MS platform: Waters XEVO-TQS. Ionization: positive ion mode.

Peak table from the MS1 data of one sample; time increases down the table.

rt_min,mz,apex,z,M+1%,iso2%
17.35,152.813,2.9e6,-,-,-
17.41,247.180,6.0e6,-,-,-
17.41,184.120,4.6e6,-,-,-
17.41,157.935,4.1e6,-,-,-
17.41,304.924,4.0e6,-,-,-
17.41,167.346,3.9e6,-,-,-
17.41,200.958,3.7e6,-,-,-
17.41,279.445,3.6e6,-,-,-
17.41,146.923,3.6e6,-,-,-
17.41,224.133,3.4e6,-,-,-
17.41,146.859,3.1e6,-,-,-
17.41,152.749,3.1e6,-,-,-
17.41,153.838,2.5e6,-,-,-
17.46,138.921,4.6e6,-,-,-
17.46,155.310,3.7e6,-,-,-
17.46,153.198,3.3e6,-,-,-
17.46,127.012,3.2e6,-,-,-
17.46,151.789,3.1e6,-,-,-
17.46,228.358,3.0e6,-,-,-
17.46,363.883,2.9e6,-,-,-
17.46,184.888,2.8e6,-,-,-
17.46,165.298,2.7e6,-,-,-
17.46,150.893,2.5e6,-,-,-
17.51,171.060,5.8e6,-,-,-
17.51,139.561,4.0e6,-,-,-
17.51,353.832,3.8e6,-,-,-
17.51,346.342,3.4e6,-,-,-
17.51,208.064,3.3e6,-,-,-
17.51,110.046,3.3e6,-,-,-
17.51,190.906,3.1e6,-,-,-
17.51,228.102,3.0e6,-,-,-
17.51,368.172,2.7e6,-,-,-
17.51,275.924,2.6e6,-,-,-
17.56,139.049,4.5e6,-,-,-
17.56,168.243,4.0e6,-,-,-
17.56,199.357,3.9e6,-,-,-
17.56,361.130,3.7e6,-,-,-
17.56,360.938,3.3e6,-,-,-
17.56,207.936,3.1e6,-,-,-
17.56,205.055,3.0e6,-,-,-
17.62,140.329,5.0e6,-,-,-
17.62,163.057,4.5e6,-,-,-
17.62,153.966,3.8e6,-,-,-
17.62,209.728,3.7e6,-,-,-
17.62,152.173,3.6e6,-,-,-
17.62,154.222,3.2e6,-,-,-
17.62,147.051,3.2e6,-,-,-
17.62,227.078,3.0e6,-,-,-
17.62,181.367,2.7e6,-,-,-
17.67,202.110,5.0e6,-,-,-
17.67,201.918,4.3e6,-,-,-
17.67,148.972,4.1e6,-,-,-
17.67,353.896,3.8e6,-,-,-
17.67,171.124,3.6e6,-,-,-
17.67,141.930,3.5e6,-,-,-
17.67,148.844,3.5e6,-,-,-
17.67,202.302,3.4e6,-,-,-
17.67,185.080,3.4e6,-,-,-
17.67,364.203,3.4e6,-,-,-
17.67,251.917,3.1e6,-,-,-
17.67,153.006,3.1e6,-,-,-
17.67,191.226,2.8e6,-,-,-
17.67,346.406,2.8e6,-,-,-
17.72,246.796,5.6e6,-,-,-
17.72,209.792,4.8e6,-,-,-
17.72,337.252,4.5e6,-,-,-
17.72,337.316,4.5e6,-,-,-
17.72,158.127,4.1e6,-,-,-
17.72,337.764,2.9e6,-,-,-
17.72,191.995,2.8e6,-,-,-
17.77,141.994,4.3e6,-,-,-
17.77,210.240,4.3e6,-,-,-
17.77,154.734,3.8e6,-,-,-
17.77,164.722,3.6e6,-,-,-
17.77,305.436,3.4e6,-,-,-
17.77,206.655,3.2e6,-,-,-
17.77,226.437,3.2e6,-,-,-
17.77,204.735,3.0e6,-,-,-
17.77,209.664,2.9e6,-,-,-
17.77,247.436,2.7e6,-,-,-
17.77,208.000,2.5e6,-,-,-
17.83,153.902,4.0e6,-,-,-
17.83,228.166,3.7e6,-,-,-
17.83,333.667,3.5e6,-,-,-
17.83,170.932,3.5e6,-,-,-
17.83,152.941,3.3e6,-,-,-
17.83,138.216,3.2e6,-,-,-
17.83,208.192,3.0e6,-,-,-
17.88,279.317,6.6e6,-,-,-
17.88,346.022,5.6e6,-,-,-
17.88,151.917,4.2e6,-,-,-
17.88,152.045,3.7e6,-,-,-
17.88,142.122,3.6e6,-,-,-
17.88,304.732,3.1e6,-,-,-
17.93,354.280,4.6e6,-,-,-
17.93,131.622,4.5e6,-,-,-
17.93,149.164,3.8e6,-,-,-
17.93,151.085,3.6e6,-,-,-
17.93,206.783,3.5e6,-,-,-
17.93,153.134,3.5e6,-,-,-
